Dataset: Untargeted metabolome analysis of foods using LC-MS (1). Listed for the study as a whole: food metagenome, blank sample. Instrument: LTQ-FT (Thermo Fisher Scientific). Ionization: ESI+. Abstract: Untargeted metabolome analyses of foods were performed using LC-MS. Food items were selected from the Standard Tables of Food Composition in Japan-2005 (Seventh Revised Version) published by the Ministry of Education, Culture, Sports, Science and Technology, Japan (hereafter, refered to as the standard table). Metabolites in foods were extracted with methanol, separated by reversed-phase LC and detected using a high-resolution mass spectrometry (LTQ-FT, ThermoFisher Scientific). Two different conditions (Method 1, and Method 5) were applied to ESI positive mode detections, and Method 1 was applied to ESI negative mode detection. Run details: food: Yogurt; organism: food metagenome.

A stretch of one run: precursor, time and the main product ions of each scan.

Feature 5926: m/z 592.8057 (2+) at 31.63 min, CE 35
476.304 = 0.06
494.374 = 1.00
495.307 = 0.20
511.110 = 0.10
519.947 = 0.08
575.268 = 0.18
576.006 = 0.09
584.137 = 0.56
673.375 = 0.10
674.429 = 0.05
691.388 = 0.94
692.365 = 0.25
738.509 = 0.10
739.493 = 0.05
809.537 = 0.12
810.573 = 0.07
828.614 = 0.10
937.587 = 0.21
938.649 = 0.13
941.563 = 0.05
1038.593 = 0.27
1039.754 = 0.08

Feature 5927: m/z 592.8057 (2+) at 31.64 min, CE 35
248.117 = 0.07
476.368 = 0.07
494.354 = 1.00
495.434 = 0.25
510.752 = 0.05
519.978 = 0.11
575.321 = 0.12
576.166 = 0.10
584.206 = 0.69
584.988 = 0.12
673.500 = 0.05
691.409 = 0.82
692.439 = 0.33
693.577 = 0.05
738.526 = 0.07
809.514 = 0.12
810.520 = 0.07
828.551 = 0.05
937.568 = 0.19
938.602 = 0.13
1038.642 = 0.15
1039.641 = 0.09

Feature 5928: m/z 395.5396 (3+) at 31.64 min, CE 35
337.343 = 0.04
374.579 = 0.04
378.125 = 0.04
383.910 = 1.00
469.303 = 0.04
489.371 = 0.06
510.938 = 0.05
519.817 = 0.13

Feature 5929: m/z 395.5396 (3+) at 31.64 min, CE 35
337.237 = 0.03
374.665 = 0.03
378.256 = 0.05
384.040 = 1.00
469.333 = 0.04
489.371 = 0.04
511.103 = 0.05
520.044 = 0.15

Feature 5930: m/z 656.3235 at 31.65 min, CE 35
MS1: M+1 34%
340.191 = 0.05
411.264 = 0.10
472.388 = 0.23
496.384 = 0.05
506.295 = 0.15
524.336 = 1.00
569.517 = 0.05
638.426 = 0.07
639.446 = 0.18

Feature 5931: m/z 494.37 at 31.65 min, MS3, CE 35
339.220 = 0.10
351.271 = 0.05
363.384 = 0.08
379.302 = 0.10
381.398 = 0.13
407.281 = 0.13
433.403 = 0.03
459.471 = 0.07
466.442 = 0.18
476.355 = 1.00
477.377 = 0.25

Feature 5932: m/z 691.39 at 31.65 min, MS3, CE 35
245.085 = 0.05
301.103 = 0.05
316.233 = 0.07
341.078 = 0.05
358.252 = 0.06
382.087 = 0.04
398.712 = 0.03
426.346 = 0.04
427.088 = 0.05
429.252 = 0.08
444.376 = 0.38
447.375 = 0.10
527.338 = 1.00
528.327 = 0.09
545.345 = 0.42
563.390 = 0.04
604.245 = 0.04
655.338 = 0.04
656.389 = 0.13
673.399 = 1.00
674.356 = 0.14

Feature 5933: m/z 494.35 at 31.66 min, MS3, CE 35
251.174 = 0.03
339.391 = 0.14
363.303 = 0.13
379.406 = 0.06
381.287 = 0.15
407.385 = 0.11
433.435 = 0.04
449.411 = 0.04
458.435 = 0.05
466.354 = 0.22
476.304 = 1.00
477.386 = 0.27

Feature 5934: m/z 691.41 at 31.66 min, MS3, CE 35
219.180 = 0.04
248.103 = 0.04
316.150 = 0.10
358.354 = 0.05
376.163 = 0.03
399.232 = 0.04
412.322 = 0.04
426.639 = 0.11
429.315 = 0.10
444.234 = 0.48
447.287 = 0.06
457.082 = 0.05
482.326 = 0.05
501.315 = 0.09
527.326 = 0.73
528.316 = 0.03
545.338 = 0.49
594.220 = 0.04
655.439 = 0.04
656.292 = 0.20
673.448 = 1.00
674.411 = 0.19

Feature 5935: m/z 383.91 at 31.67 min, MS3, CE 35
172.957 = 0.09
226.117 = 0.04
247.845 = 0.04
251.027 = 0.11
296.272 = 0.05
320.061 = 0.74
325.928 = 0.24
326.641 = 0.06
328.772 = 1.00
335.330 = 0.75
336.263 = 0.07
339.892 = 0.41
341.030 = 0.33
345.575 = 0.55
346.981 = 0.24
362.532 = 0.06
363.731 = 0.06
366.475 = 0.08
368.664 = 0.27
369.318 = 0.26
372.451 = 0.75
374.550 = 0.32

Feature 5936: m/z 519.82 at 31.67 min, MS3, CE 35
444.486 = 0.03
451.296 = 0.08
463.603 = 0.06
464.664 = 0.07
469.396 = 0.12
476.116 = 0.05
488.800 = 0.07
489.832 = 0.06
494.204 = 0.13
497.019 = 0.03
498.009 = 0.26
502.596 = 0.26
505.872 = 0.20
511.020 = 1.00

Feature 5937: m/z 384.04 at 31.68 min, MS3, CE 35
130.093 = 0.05
172.956 = 0.14
225.535 = 0.05
251.150 = 0.05
320.137 = 0.59
325.937 = 0.25
326.966 = 0.05
328.812 = 0.79
329.736 = 0.04
334.265 = 0.07
335.388 = 1.00
339.147 = 0.04
339.950 = 0.44
340.961 = 0.29
345.786 = 0.32
346.779 = 0.13
363.077 = 0.06
363.746 = 0.05
369.207 = 0.50
372.481 = 0.57
374.720 = 0.29
378.053 = 0.29

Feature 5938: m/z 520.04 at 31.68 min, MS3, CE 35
463.211 = 0.06
467.563 = 0.04
476.433 = 0.04
489.742 = 0.03
497.328 = 0.05
497.990 = 0.04
502.415 = 0.17
506.088 = 0.19
511.019 = 1.00
511.884 = 0.04

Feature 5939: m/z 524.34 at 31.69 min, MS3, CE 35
227.088 = 0.05
264.266 = 0.03
312.304 = 0.04
324.288 = 0.15
340.279 = 0.10
393.220 = 0.15
409.293 = 0.09
411.283 = 0.08
427.351 = 0.06
437.323 = 0.10
488.451 = 0.05
494.409 = 0.06
496.346 = 0.12
506.308 = 1.00

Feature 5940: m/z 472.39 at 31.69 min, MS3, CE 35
199.266 = 0.06
227.134 = 0.41
246.213 = 0.34
340.235 = 1.00
454.541 = 0.09
455.254 = 0.87

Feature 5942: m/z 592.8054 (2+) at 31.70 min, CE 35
248.154 = 0.05
476.348 = 0.06
494.352 = 1.00
495.355 = 0.18
511.146 = 0.13
520.093 = 0.10
575.560 = 0.17
584.177 = 0.72
673.358 = 0.10
674.396 = 0.05
691.399 = 0.94
692.456 = 0.32
738.451 = 0.10
739.349 = 0.05
809.470 = 0.11
810.491 = 0.08
828.495 = 0.09
937.573 = 0.26
938.516 = 0.09
941.535 = 0.05
1038.483 = 0.19
1039.605 = 0.10

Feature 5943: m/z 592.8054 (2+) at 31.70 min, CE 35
248.143 = 0.08
476.359 = 0.07
494.362 = 1.00
495.444 = 0.21
519.882 = 0.10
566.609 = 0.05
575.238 = 0.11
576.186 = 0.15
584.195 = 0.66
585.051 = 0.12
673.464 = 0.07
691.441 = 0.96
692.485 = 0.32
738.500 = 0.12
809.562 = 0.12
810.558 = 0.07
828.437 = 0.11
829.620 = 0.07
937.577 = 0.19
938.575 = 0.10
1038.656 = 0.19
1039.687 = 0.10

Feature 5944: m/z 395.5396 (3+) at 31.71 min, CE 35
337.266 = 0.04
346.703 = 0.04
351.417 = 0.03
374.566 = 0.03
378.324 = 0.04
383.976 = 1.00
469.389 = 0.05
489.355 = 0.06
510.914 = 0.03
519.945 = 0.13

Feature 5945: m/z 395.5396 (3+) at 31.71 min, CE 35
337.348 = 0.05
346.824 = 0.04
378.205 = 0.06
384.024 = 1.00
389.560 = 0.03
469.570 = 0.05
489.456 = 0.06
511.056 = 0.04
520.006 = 0.15

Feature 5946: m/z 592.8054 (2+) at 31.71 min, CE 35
248.134 = 0.06
494.380 = 1.00
495.480 = 0.25
510.900 = 0.05
520.048 = 0.12
535.544 = 0.07
575.270 = 0.10
576.067 = 0.10
584.187 = 0.72
585.073 = 0.21
673.502 = 0.07
691.374 = 0.85
692.409 = 0.30
738.430 = 0.09
809.551 = 0.10
810.517 = 0.07
828.552 = 0.07
937.555 = 0.18
938.643 = 0.10
941.524 = 0.07
1038.649 = 0.17
1039.612 = 0.10

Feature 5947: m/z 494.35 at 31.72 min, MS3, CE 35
251.171 = 0.06
339.327 = 0.10
357.251 = 0.04
363.268 = 0.15
381.338 = 0.16
407.315 = 0.11
433.328 = 0.04
458.291 = 0.05
459.346 = 0.04
466.438 = 0.21
476.365 = 1.00
477.433 = 0.30

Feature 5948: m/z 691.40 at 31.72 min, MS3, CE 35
316.009 = 0.07
333.065 = 0.05
358.433 = 0.06
362.042 = 0.05
416.160 = 0.05
426.216 = 0.24
429.402 = 0.09
434.347 = 0.06
444.304 = 0.51
447.321 = 0.22
462.411 = 0.05
500.792 = 0.07
510.407 = 0.05
517.261 = 0.07
527.281 = 0.87
528.322 = 0.08
545.485 = 0.43
638.473 = 0.10
655.418 = 0.06
656.231 = 0.06
673.351 = 1.00
674.381 = 0.20

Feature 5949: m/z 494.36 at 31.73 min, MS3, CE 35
339.283 = 0.13
362.698 = 0.03
363.352 = 0.11
379.264 = 0.05
381.213 = 0.21
407.412 = 0.09
448.671 = 0.03
458.270 = 0.04
459.298 = 0.04
466.405 = 0.27
476.303 = 1.00
477.433 = 0.38

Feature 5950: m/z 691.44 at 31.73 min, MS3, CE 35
230.208 = 0.04
245.079 = 0.04
283.299 = 0.04
311.212 = 0.05
358.273 = 0.05
375.262 = 0.04
426.288 = 0.09
429.218 = 0.13
444.313 = 0.60
447.225 = 0.12
457.246 = 0.08
501.284 = 0.04
510.171 = 0.10
527.314 = 0.60
528.301 = 0.21
545.305 = 0.74
576.271 = 0.04
594.328 = 0.05
655.275 = 0.12
656.438 = 0.15
673.405 = 1.00
674.540 = 0.15

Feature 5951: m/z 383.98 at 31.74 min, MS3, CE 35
173.042 = 0.13
194.990 = 0.06
247.624 = 0.05
251.174 = 0.06
319.649 = 0.10
320.326 = 0.39
325.852 = 0.25
328.703 = 0.83
329.326 = 0.09
334.779 = 0.07
335.438 = 1.00
337.492 = 0.05
339.740 = 0.54
340.929 = 0.25
345.636 = 0.67
346.787 = 0.12
363.373 = 0.10
368.935 = 0.78
369.767 = 0.06
372.308 = 0.73
374.917 = 0.14
378.066 = 0.28

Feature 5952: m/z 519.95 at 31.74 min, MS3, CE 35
462.598 = 0.03
476.431 = 0.04
494.403 = 0.06
496.874 = 0.05
498.008 = 0.06
502.324 = 0.17
505.820 = 0.12
511.045 = 1.00

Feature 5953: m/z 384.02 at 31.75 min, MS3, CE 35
172.890 = 0.09
244.218 = 0.07
247.862 = 0.09
251.266 = 0.07
320.132 = 0.51
320.824 = 0.18
326.100 = 0.30
328.748 = 1.00
329.669 = 0.15
334.248 = 0.09
335.356 = 0.96
340.103 = 0.59
341.100 = 0.37
345.693 = 0.47
346.764 = 0.21
363.674 = 0.16
368.946 = 0.81
369.694 = 0.24
372.342 = 0.94
373.287 = 0.06
374.626 = 0.17
378.167 = 0.12

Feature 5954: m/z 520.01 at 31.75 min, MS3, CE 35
462.703 = 0.04
463.661 = 0.03
497.727 = 0.08
502.235 = 0.09
506.028 = 0.12
511.118 = 1.00
511.914 = 0.04

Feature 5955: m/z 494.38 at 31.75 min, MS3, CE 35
251.342 = 0.05
339.299 = 0.15
363.359 = 0.14
379.249 = 0.09
381.387 = 0.26
407.368 = 0.14
433.289 = 0.05
458.341 = 0.06
459.450 = 0.08
466.439 = 0.27
476.385 = 1.00
477.393 = 0.40
478.440 = 0.03

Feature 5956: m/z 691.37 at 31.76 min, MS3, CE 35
245.111 = 0.04
311.231 = 0.04
316.121 = 0.05
333.323 = 0.05
358.238 = 0.06
412.180 = 0.07
416.305 = 0.05
429.281 = 0.07
444.341 = 0.29
447.268 = 0.09
517.276 = 0.04
527.325 = 0.43
528.482 = 0.07
545.392 = 0.41
638.490 = 0.05
655.649 = 0.10
656.525 = 0.09
673.410 = 1.00
674.464 = 0.15

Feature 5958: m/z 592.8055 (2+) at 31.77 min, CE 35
248.130 = 0.07
357.294 = 0.05
476.392 = 0.04
494.363 = 0.99
495.464 = 0.19
520.064 = 0.14
566.499 = 0.04
575.589 = 0.22
584.212 = 0.69
673.454 = 0.06
674.338 = 0.06
691.380 = 1.00
692.490 = 0.23
738.484 = 0.09
739.539 = 0.04
809.583 = 0.14
810.460 = 0.06
828.447 = 0.06
937.507 = 0.17
938.668 = 0.10
1038.563 = 0.20
1039.631 = 0.08

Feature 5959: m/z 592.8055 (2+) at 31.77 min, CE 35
476.293 = 0.09
477.262 = 0.06
494.393 = 0.98
495.395 = 0.24
511.058 = 0.10
519.963 = 0.13
535.629 = 0.05
575.632 = 0.18
584.199 = 0.85
585.007 = 0.13
673.408 = 0.09
691.409 = 1.00
692.415 = 0.35
693.444 = 0.06
738.490 = 0.13
809.481 = 0.12
810.559 = 0.10
828.493 = 0.08
937.520 = 0.23
938.537 = 0.11
1038.619 = 0.20
1039.638 = 0.11

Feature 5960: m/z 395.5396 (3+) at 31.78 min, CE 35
337.306 = 0.05
374.471 = 0.04
378.036 = 0.06
383.955 = 1.00
469.356 = 0.04
489.417 = 0.07
494.395 = 0.03
510.934 = 0.05
519.865 = 0.14

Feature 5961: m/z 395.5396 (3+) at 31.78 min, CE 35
337.423 = 0.04
378.537 = 0.05
384.025 = 1.00
469.336 = 0.03
489.318 = 0.04
494.452 = 0.03
511.018 = 0.04
520.002 = 0.13

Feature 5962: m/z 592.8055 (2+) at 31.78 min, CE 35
248.151 = 0.06
494.353 = 1.00
495.434 = 0.24
496.459 = 0.06
511.139 = 0.08
520.004 = 0.11
575.406 = 0.12
576.157 = 0.06
584.213 = 0.90
585.123 = 0.20
673.415 = 0.09
691.459 = 0.99
692.422 = 0.31
693.476 = 0.10
738.457 = 0.09
809.468 = 0.12
828.450 = 0.11
937.520 = 0.27
938.655 = 0.12
941.707 = 0.06
1038.526 = 0.21
1039.632 = 0.11

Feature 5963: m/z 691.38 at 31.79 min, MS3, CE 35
245.080 = 0.12
316.118 = 0.09
358.063 = 0.05
359.097 = 0.10
376.169 = 0.06
417.266 = 0.08
426.559 = 0.09
427.382 = 0.05
429.253 = 0.15
434.389 = 0.06
444.316 = 0.69
447.100 = 0.16
457.120 = 0.05
510.365 = 0.09
527.382 = 0.94
528.200 = 0.08
545.303 = 0.56
637.536 = 0.05
655.396 = 0.05
656.446 = 0.15
673.364 = 1.00
674.455 = 0.26

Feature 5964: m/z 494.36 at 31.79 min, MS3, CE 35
251.308 = 0.04
339.278 = 0.13
351.240 = 0.04
363.292 = 0.13
379.318 = 0.05
381.238 = 0.19
382.265 = 0.03
407.392 = 0.12
433.448 = 0.04
449.337 = 0.06
459.407 = 0.05
466.343 = 0.19
476.379 = 1.00
477.327 = 0.36

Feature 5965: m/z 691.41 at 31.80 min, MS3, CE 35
245.071 = 0.06
248.175 = 0.04
316.041 = 0.07
333.127 = 0.07
341.278 = 0.08
358.332 = 0.09
372.071 = 0.04
399.152 = 0.04
426.299 = 0.11
429.353 = 0.11
444.281 = 0.37
457.069 = 0.04
509.517 = 0.05
527.365 = 0.64
528.211 = 0.09
545.295 = 0.60
576.378 = 0.04
655.804 = 0.06
656.521 = 0.10
657.326 = 0.04
673.471 = 1.00
674.415 = 0.19

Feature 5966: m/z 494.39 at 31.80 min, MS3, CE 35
339.236 = 0.10
363.297 = 0.14
379.401 = 0.10
380.629 = 0.04
381.388 = 0.15
407.251 = 0.07
433.405 = 0.07
449.564 = 0.03
466.525 = 0.22
467.470 = 0.03
476.371 = 1.00
477.391 = 0.29

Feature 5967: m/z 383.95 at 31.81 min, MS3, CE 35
172.967 = 0.11
195.123 = 0.07
226.146 = 0.09
247.694 = 0.07
264.301 = 0.06
302.455 = 0.08
320.118 = 0.70
320.765 = 0.11
326.089 = 0.44
328.750 = 1.00
329.573 = 0.10
334.206 = 0.15
335.295 = 0.93
339.865 = 0.27
341.088 = 0.61
345.561 = 0.58
346.845 = 0.06
368.958 = 0.55
372.288 = 0.47
373.111 = 0.10
374.676 = 0.15
378.225 = 0.14

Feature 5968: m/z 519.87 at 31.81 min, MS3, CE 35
462.497 = 0.11
464.380 = 0.07
469.344 = 0.04
497.255 = 0.04
497.960 = 0.08
502.232 = 0.11
505.865 = 0.13
510.898 = 1.00
511.692 = 0.04

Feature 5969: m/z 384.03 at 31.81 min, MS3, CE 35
172.897 = 0.06
213.136 = 0.04
226.163 = 0.04
320.048 = 0.27
320.752 = 0.08
326.028 = 0.22
328.878 = 1.00
330.906 = 0.05
335.361 = 0.82
336.116 = 0.03
337.509 = 0.05
339.985 = 0.43
341.149 = 0.26
345.698 = 0.47
346.988 = 0.05
363.669 = 0.07
369.034 = 0.31
369.873 = 0.06
372.370 = 0.53
373.137 = 0.05
374.702 = 0.09
377.993 = 0.07

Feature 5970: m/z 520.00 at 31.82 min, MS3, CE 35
453.227 = 0.04
469.472 = 0.05
494.416 = 0.08
497.352 = 0.03
498.251 = 0.12
502.163 = 0.09
502.921 = 0.07
506.082 = 0.15
511.034 = 1.00

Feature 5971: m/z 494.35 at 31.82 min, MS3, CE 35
339.345 = 0.14
363.254 = 0.15
379.183 = 0.06
381.290 = 0.17
407.331 = 0.09
449.293 = 0.03
458.295 = 0.04
459.424 = 0.06
466.364 = 0.31
476.391 = 1.00
477.350 = 0.29

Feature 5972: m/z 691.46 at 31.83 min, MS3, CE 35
245.014 = 0.07
283.361 = 0.04
355.327 = 0.06
355.989 = 0.10
358.174 = 0.05
376.306 = 0.12
399.335 = 0.05
412.320 = 0.14
429.313 = 0.25
444.311 = 0.52
447.305 = 0.11
457.074 = 0.05
501.287 = 0.06
510.387 = 0.06
527.341 = 0.81
528.329 = 0.21
545.371 = 0.57
562.423 = 0.07
655.725 = 0.13
656.483 = 0.32
673.407 = 1.00
674.408 = 0.19

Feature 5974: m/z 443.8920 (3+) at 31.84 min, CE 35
149.993 = 0.04
297.165 = 0.05
300.190 = 0.03
339.477 = 0.03
365.314 = 0.05
379.129 = 0.09
385.125 = 0.08
388.364 = 0.08
394.415 = 0.05
417.469 = 0.05
428.573 = 0.03
474.096 = 0.15
483.526 = 0.09
508.576 = 0.32
517.536 = 0.26
576.877 = 0.07
582.183 = 0.68
591.118 = 1.00
599.922 = 0.03
600.577 = 0.03

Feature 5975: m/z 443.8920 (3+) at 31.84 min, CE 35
297.186 = 0.06
300.275 = 0.06
345.514 = 0.04
365.267 = 0.04
379.145 = 0.08
385.127 = 0.07
388.424 = 0.09
394.437 = 0.05
417.511 = 0.06
428.200 = 0.05
473.975 = 0.10
474.593 = 0.07
483.537 = 0.10
508.540 = 0.28
517.537 = 0.21
577.010 = 0.10
582.122 = 0.59
582.991 = 0.07
591.123 = 1.00
591.982 = 0.11
599.654 = 0.03

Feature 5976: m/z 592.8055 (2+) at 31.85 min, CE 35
248.162 = 0.07
476.496 = 0.07
494.334 = 1.00
495.394 = 0.25
496.399 = 0.06
511.125 = 0.07
520.079 = 0.13
535.649 = 0.07
575.736 = 0.19
584.223 = 0.77
585.110 = 0.20
691.377 = 0.95
692.421 = 0.36
693.464 = 0.07
738.525 = 0.10
809.558 = 0.15
810.527 = 0.09
828.562 = 0.08
937.592 = 0.21
938.646 = 0.10
1038.583 = 0.17
1039.516 = 0.10

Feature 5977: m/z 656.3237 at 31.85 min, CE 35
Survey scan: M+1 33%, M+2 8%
340.143 = 0.05
393.224 = 0.03
411.231 = 0.12
455.384 = 0.04
472.289 = 0.22
496.412 = 0.07
506.390 = 0.14
524.323 = 1.00
569.487 = 0.05
638.384 = 0.09
639.397 = 0.18

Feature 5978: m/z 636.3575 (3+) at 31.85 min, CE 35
444.282 = 0.07
525.425 = 0.07
531.198 = 0.56
569.657 = 0.28
575.217 = 1.00
577.002 = 0.07
586.619 = 0.19
592.579 = 0.22
617.412 = 0.07
640.711 = 0.06
732.660 = 0.42
739.831 = 0.07
787.319 = 0.07
796.252 = 0.70
822.698 = 0.09
831.749 = 0.22
853.425 = 0.08
854.313 = 0.07
862.280 = 0.90
879.591 = 0.05
888.284 = 0.87
1843.686 = 0.07

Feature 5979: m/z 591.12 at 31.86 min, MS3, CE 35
522.694 = 0.03
560.100 = 0.07
568.116 = 0.04
577.163 = 0.26
582.147 = 1.00
583.044 = 0.05

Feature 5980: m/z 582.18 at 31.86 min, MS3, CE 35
235.086 = 0.06
365.245 = 0.09
417.683 = 0.16
444.320 = 0.03
451.421 = 0.10
459.896 = 0.24
460.558 = 0.12
465.228 = 0.04
473.909 = 0.70
482.481 = 0.03
501.110 = 0.04
508.403 = 0.05
509.007 = 0.09
519.087 = 0.04
525.575 = 0.52
554.651 = 0.04
560.159 = 0.26
564.383 = 0.46
565.419 = 0.06
568.097 = 1.00
571.734 = 0.04
573.301 = 0.16

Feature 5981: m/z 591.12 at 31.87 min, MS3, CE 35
235.141 = 0.04
474.070 = 0.07
500.936 = 0.03
559.879 = 0.03
568.261 = 0.06
577.163 = 0.37
578.168 = 0.04
582.078 = 1.00
583.079 = 0.07

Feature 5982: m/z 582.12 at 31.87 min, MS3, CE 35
235.162 = 0.12
401.165 = 0.07
403.536 = 0.11
417.421 = 0.16
460.087 = 0.07
462.873 = 0.07
464.727 = 0.06
465.888 = 0.08
473.944 = 0.69
474.769 = 0.13
503.358 = 0.10
508.400 = 0.18
509.002 = 0.13
525.362 = 0.48
526.414 = 0.08
551.461 = 0.07
560.163 = 0.24
564.537 = 0.25
565.314 = 0.13
568.079 = 1.00
572.815 = 0.08
573.558 = 0.20

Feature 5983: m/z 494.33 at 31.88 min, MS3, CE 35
251.103 = 0.06
339.343 = 0.16
357.243 = 0.03
363.260 = 0.18
379.292 = 0.09
381.281 = 0.29
397.316 = 0.03
407.273 = 0.13
466.390 = 0.31
476.353 = 1.00
477.387 = 0.30

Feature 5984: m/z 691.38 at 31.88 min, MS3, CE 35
236.221 = 0.05
245.130 = 0.17
316.196 = 0.10
347.258 = 0.06
375.221 = 0.06
376.366 = 0.10
399.189 = 0.06
426.558 = 0.08
429.406 = 0.09
444.292 = 0.39
447.370 = 0.11
456.977 = 0.05
527.449 = 1.00
528.292 = 0.06
545.453 = 0.35
594.396 = 0.07
604.198 = 0.05
638.287 = 0.08
655.908 = 0.14
656.572 = 0.29
673.422 = 0.84
674.331 = 0.14

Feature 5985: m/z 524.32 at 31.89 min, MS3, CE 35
264.235 = 0.04
298.323 = 0.03
306.391 = 0.03
312.223 = 0.05
324.240 = 0.13
340.297 = 0.13
393.239 = 0.14
409.285 = 0.08
411.331 = 0.08
427.318 = 0.06
437.289 = 0.16
478.369 = 0.07
480.505 = 0.04
488.333 = 0.03
494.404 = 0.08
496.366 = 0.18
506.336 = 1.00

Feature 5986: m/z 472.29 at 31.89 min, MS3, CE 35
169.149 = 0.04
199.005 = 0.09
227.033 = 0.45
246.138 = 0.18
340.174 = 0.93
454.176 = 0.19
455.334 = 1.00

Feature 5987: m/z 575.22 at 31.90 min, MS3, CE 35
444.337 = 0.28
493.735 = 0.08
521.833 = 0.12
525.235 = 0.16
531.274 = 1.00
552.159 = 0.03
557.645 = 0.08
563.510 = 0.09

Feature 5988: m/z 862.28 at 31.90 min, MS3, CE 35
426.908 = 0.09
427.610 = 0.27
444.384 = 0.17
539.612 = 0.07
565.532 = 0.15
641.049 = 0.20
689.774 = 0.05
697.016 = 0.11
698.103 = 0.04
713.080 = 0.05
721.916 = 0.09
765.628 = 0.20
787.206 = 0.38
795.998 = 0.84
796.627 = 1.00
808.479 = 0.31
809.189 = 0.08
835.569 = 0.08
840.132 = 0.10
844.989 = 0.88
845.780 = 0.08
853.609 = 0.37

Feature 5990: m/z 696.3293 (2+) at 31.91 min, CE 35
447.329 = 0.43
541.289 = 0.23
548.386 = 0.17
559.274 = 0.68
613.880 = 0.10
635.448 = 0.08
669.440 = 0.05
678.370 = 0.90
679.188 = 0.04
757.517 = 0.11
815.428 = 0.10
826.513 = 0.03
833.424 = 1.00
844.414 = 0.23
927.474 = 0.10
944.956 = 0.08
945.574 = 0.60
962.403 = 0.03
1019.570 = 0.06
1106.468 = 0.12
1143.603 = 0.14
1244.632 = 0.08

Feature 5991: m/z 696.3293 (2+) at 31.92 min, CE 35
447.268 = 0.45
541.282 = 0.22
548.384 = 0.14
559.269 = 0.73
613.838 = 0.10
635.308 = 0.13
678.536 = 0.97
679.683 = 0.03
757.445 = 0.14
797.490 = 0.04
815.377 = 0.04
833.442 = 1.00
834.424 = 0.11
844.331 = 0.21
845.492 = 0.04
927.519 = 0.09
945.428 = 0.74
946.586 = 0.07
1019.445 = 0.03
1106.428 = 0.12
1143.586 = 0.14
1244.684 = 0.10

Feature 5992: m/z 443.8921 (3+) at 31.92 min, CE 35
149.960 = 0.03
297.106 = 0.04
300.209 = 0.04
365.316 = 0.04
379.125 = 0.08
385.009 = 0.09
388.368 = 0.13
394.626 = 0.05
417.424 = 0.06
428.119 = 0.06
474.015 = 0.18
483.534 = 0.09
508.538 = 0.31
517.588 = 0.26
567.971 = 0.03
577.070 = 0.11
582.077 = 0.83
591.156 = 1.00
591.948 = 0.04
599.668 = 0.06
